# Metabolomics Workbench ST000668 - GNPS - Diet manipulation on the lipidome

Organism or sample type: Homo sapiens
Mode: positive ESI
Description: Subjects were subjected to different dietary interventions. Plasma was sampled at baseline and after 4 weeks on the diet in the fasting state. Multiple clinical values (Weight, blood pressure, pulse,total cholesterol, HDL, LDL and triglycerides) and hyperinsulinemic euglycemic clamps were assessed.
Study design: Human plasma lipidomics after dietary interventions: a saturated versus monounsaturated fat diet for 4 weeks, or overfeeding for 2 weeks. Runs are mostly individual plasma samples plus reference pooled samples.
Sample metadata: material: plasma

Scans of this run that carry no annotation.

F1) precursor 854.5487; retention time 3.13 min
# >20%
828.5352, 854.5487, 184.0723, 794.5305
# 5-20%
408.3078, 810.5216, 836.5407
# <5%
793.6199, 792.5209, 795.4716, 250.1756, 818.5394, 409.3096, 406.2944, 236.1622, 671.4770, 776.5237, 575.4685, 793.5094, 266.1728, 362.2990, 327.2862

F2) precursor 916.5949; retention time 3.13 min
# >20%
828.5359, 854.5504, 794.5350, 184.0726
# 5-20%
810.5283, 916.5833, 836.5385, 795.4711, 408.3096, 671.4852
# <5%
531.2735, 818.5330, 854.4825, 793.6291, 409.3127, 575.4694, 794.6190, 236.1608, 771.6221, 792.5268, 557.4562, 664.4524

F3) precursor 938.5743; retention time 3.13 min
# >20%
854.5472, 828.5366, 794.5307
# 5-20%
408.3070, 938.5680, 916.6009, 184.0715, 810.5278, 553.2507, 795.4725, 531.2722
# <5%
916.5457, 792.5172, 671.4898, 793.6238, 793.5114, 250.1776, 794.4890, 858.5668, 818.5464, 836.5331, 898.5961

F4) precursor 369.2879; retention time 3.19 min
# >20%
351.3075, 369.2873, 327.2872
# <5%
327.0787, 351.0479, 277.2688, 327.1977

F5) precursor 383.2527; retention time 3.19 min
# >20%
351.3068, 369.2876
# 5-20%
341.2356, 327.2904, 383.2524, 359.2455
# <5%
327.0852, 310.2270, 323.2277, 271.2689, 369.2567, 369.3157, 369.3427, 351.3523, 340.1832

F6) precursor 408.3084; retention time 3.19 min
# >20%
351.3076, 250.1768, 408.3057, 369.2869, 341.2356, 383.3306, 236.1615, 149.0224, 266.1721
# 5-20%
327.2868, 359.2473, 362.3032, 221.1746, 406.2900, 383.2558, 81.0192, 206.1521, 150.0890, 178.1193, 220.1671
# <5%
391.2863, 164.1031

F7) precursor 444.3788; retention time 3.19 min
# >20%
351.3079, 250.1773, 408.3073, 59.0617, 236.1608, 369.2873, 266.1719, 341.2349, 383.3312, 149.0224, 444.3775, 383.2544
# 5-20%
362.3032, 359.2451, 406.2883, 401.2960, 327.2876, 206.1517, 342.2408, 178.1190, 391.2804, 192.1358

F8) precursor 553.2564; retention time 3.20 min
# >20%
553.2523, 351.3069, 250.1763
# 5-20%
408.3057, 369.2888, 444.3764, 236.1610, 266.1721, 383.3289, 362.2990, 341.2378, 342.2418, 406.2935, 327.2886, 419.1809
# <5%
360.2484, 359.2453, 383.2539, 443.3469, 391.2902, 444.2707, 206.1520

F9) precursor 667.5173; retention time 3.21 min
# >20%
619.4885, 599.4615
# 5-20%
667.5167, 339.2492, 553.2542, 219.1742, 597.3998, 607.4962, 597.4435, 341.2356
# <5%
619.3350, 359.2466, 327.2231, 408.3054, 220.1754, 580.3688, 345.2296, 323.2275, 351.3130, 625.5037, 444.3762

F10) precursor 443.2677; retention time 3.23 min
# >20%
413.2654, 341.2337, 359.2476, 383.2842, 443.2704
# 5-20%
323.2233, 345.2278, 401.2641, 302.3052, 413.3053, 383.2393, 327.2203
# <5%
184.0755, 422.8350, 171.0014, 189.0140, 401.2938, 341.2629, 301.1391, 301.1562

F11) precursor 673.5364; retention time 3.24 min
# >20%
329.2403, 413.2668, 341.2375, 359.2446, 443.3311, 383.2798, 638.4384, 443.2692, 327.2204
# 5-20%
345.2296, 401.3022, 383.2468, 401.2855, 441.3177, 323.2259, 367.2809, 413.3225, 638.2996, 184.0716, 367.3083, 363.1627, 363.2407

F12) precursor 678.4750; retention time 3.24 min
# >20%
678.4658, 329.2416, 184.0731, 413.2667, 673.5339, 341.2374
# 5-20%
383.2841, 638.4254, 359.2486, 443.3352, 401.2934, 367.2792, 443.2689, 327.2202, 673.4363
# <5%
345.2295, 443.3004, 301.1387, 389.2611, 638.3188, 383.2481, 328.2061

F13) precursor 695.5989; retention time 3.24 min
# >20%
678.4672, 351.3079, 184.0726, 329.2416, 413.2648, 673.5273
# 5-20%
695.5917, 383.2807, 341.2344, 443.2646, 443.3375, 367.2811, 359.2441, 401.2913
# <5%
638.4261, 673.4624, 59.0621, 301.1363, 638.3043, 673.4167, 678.4136, 413.2952

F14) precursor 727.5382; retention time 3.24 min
# >20%
351.3073, 667.5159, 678.4673, 329.2422, 184.0728, 443.2686, 607.4935, 413.2662
# 5-20%
695.5991, 673.5334, 341.2346, 695.3546, 383.2838, 383.2493, 727.5284, 443.3389, 401.2946, 327.2205, 345.2312, 367.2757, 638.4290, 695.4742

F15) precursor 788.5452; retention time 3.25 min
# >20%
667.5126, 678.4675, 788.5402, 351.3060, 184.0719, 443.2670
# 5-20%
341.2349, 607.4954, 695.6008, 727.5416, 329.2419, 345.2308, 673.5369, 327.2188, 695.3577, 770.5246, 727.4686, 383.2522, 413.2645, 359.2469, 383.2801, 638.4314

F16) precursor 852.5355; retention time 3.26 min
# >20%
852.5323, 840.5684, 822.5582, 838.5511, 804.5466, 820.5461, 184.0721, 802.5363
# 5-20%
796.5461, 793.4570, 788.5396, 667.5163, 669.4659
# <5%
678.4697, 770.5365, 655.4938, 714.4673, 351.3099, 834.5253, 673.5385, 185.0758, 443.2634

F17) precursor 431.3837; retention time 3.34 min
# >20%
367.2818, 431.3837
# 5-20%
228.1944, 244.1897
# <5%
356.2934, 245.1735, 163.1477, 175.1469, 193.1572, 181.1572, 173.1316, 198.1847, 226.1787, 327.2894, 334.3083, 211.1696, 209.1532, 229.1787, 209.1783, 366.1216, 229.2274, 191.1422

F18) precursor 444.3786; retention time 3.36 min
# >20%
59.0628, 250.1772, 444.3782, 236.1620, 408.3076
# 5-20%
266.1728, 149.0226, 362.3026, 391.2838, 206.1515
# <5%
220.1669, 178.1207, 248.1621, 192.1353, 164.1039, 294.1666, 150.0882, 222.1808, 342.2415, 264.1562, 206.1145, 167.0349

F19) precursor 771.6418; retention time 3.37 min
# >20%
219.1740, 597.3994, 444.3773
# 5-20%
597.4465, 771.6433, 250.1764, 408.3085, 580.3746, 228.1957, 244.1897, 562.4929
# <5%
711.4843, 245.1765, 362.3048, 319.2245, 266.1685, 236.1638, 597.3256, 163.1464, 175.1469, 173.1306, 391.2820

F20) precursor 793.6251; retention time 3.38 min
# >20%
408.3081, 219.1736, 597.3985, 793.6257, 250.1772, 771.6435, 236.1618, 444.3800
# 5-20%
597.4456, 362.3021, 266.1725, 228.1957, 244.1899, 221.1734, 391.2848, 753.5338, 711.4771, 220.1665, 184.0712, 562.4899, 173.1321, 771.5225

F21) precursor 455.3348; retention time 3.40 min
# >20%
149.0231, 455.3365, 436.3402, 391.2852, 167.0333
# 5-20%
279.1596, 209.0804, 414.2663, 191.0695
# <5%
184.0709, 191.0810, 255.1153, 207.1022, 184.0882, 135.1153

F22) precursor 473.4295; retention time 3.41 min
# >20%
455.3324, 436.3419, 391.2819, 149.0239, 88.1116
# 5-20%
167.0328, 414.2716, 473.4321, 413.2676, 209.0806, 191.0683
# <5%
151.1325, 188.0318, 356.3186, 184.0690, 436.3015, 418.3769, 59.0623, 207.0972, 189.0346, 188.0521, 381.2639

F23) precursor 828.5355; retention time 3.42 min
# >20%
659.2909, 828.5352, 796.5469
# 5-20%
184.0727, 778.5377, 677.2936
# <5%
810.5268, 455.3350, 719.3430, 700.3159, 792.5202, 717.3235, 436.3424

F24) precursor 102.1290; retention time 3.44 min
# >20%
60.0465, 102.1284, 60.0830

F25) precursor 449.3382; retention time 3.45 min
# >20%
413.2659, 149.0229, 59.0624, 284.2961, 391.2819
# 5-20%
167.0329, 301.1397, 279.1553, 209.0798, 191.0698
# <5%
449.3369, 391.3090, 189.0120, 59.0846

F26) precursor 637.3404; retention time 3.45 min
# >20%
413.2648, 552.3995, 284.2936, 184.0727, 391.2852, 149.0216
# 5-20%
301.1401, 534.3820, 449.3307, 209.0779, 167.0325, 191.0672, 279.1613, 353.1859
# <5%
581.2708, 581.2953, 581.2344, 393.0816, 147.1137, 369.3287, 59.0625, 525.2087

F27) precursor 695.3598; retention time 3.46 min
# >20%
637.3088, 682.3611, 695.3575
# 5-20%
654.3322, 59.0632, 581.2750
# <5%
353.1871, 525.1766, 393.0861, 525.2108, 552.4022

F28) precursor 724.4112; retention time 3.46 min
# >20%
637.3093, 695.3594, 682.3583, 724.4151
# 5-20%
581.2687, 654.3270, 654.3536, 88.1131
# <5%
353.1842, 525.2199, 552.4014, 337.0222, 695.5178, 635.2545, 393.0919, 693.1223, 525.1796

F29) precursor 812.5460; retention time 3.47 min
# >20%
790.5562, 812.5410, 184.0728, 637.3082, 772.5456
# 5-20%
695.3556, 724.4155, 682.3625, 794.5291
# <5%
654.3277, 753.4635, 629.4750, 581.2717

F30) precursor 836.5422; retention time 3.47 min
# >20%
812.5403, 790.5559, 836.5388, 184.0727
# 5-20%
794.5311, 637.3156, 772.5425, 695.3535, 682.3670, 777.4659
# <5%
724.4375, 724.4076, 629.4710, 753.4636, 653.4713, 776.5243, 654.3298, 818.5789, 818.5349
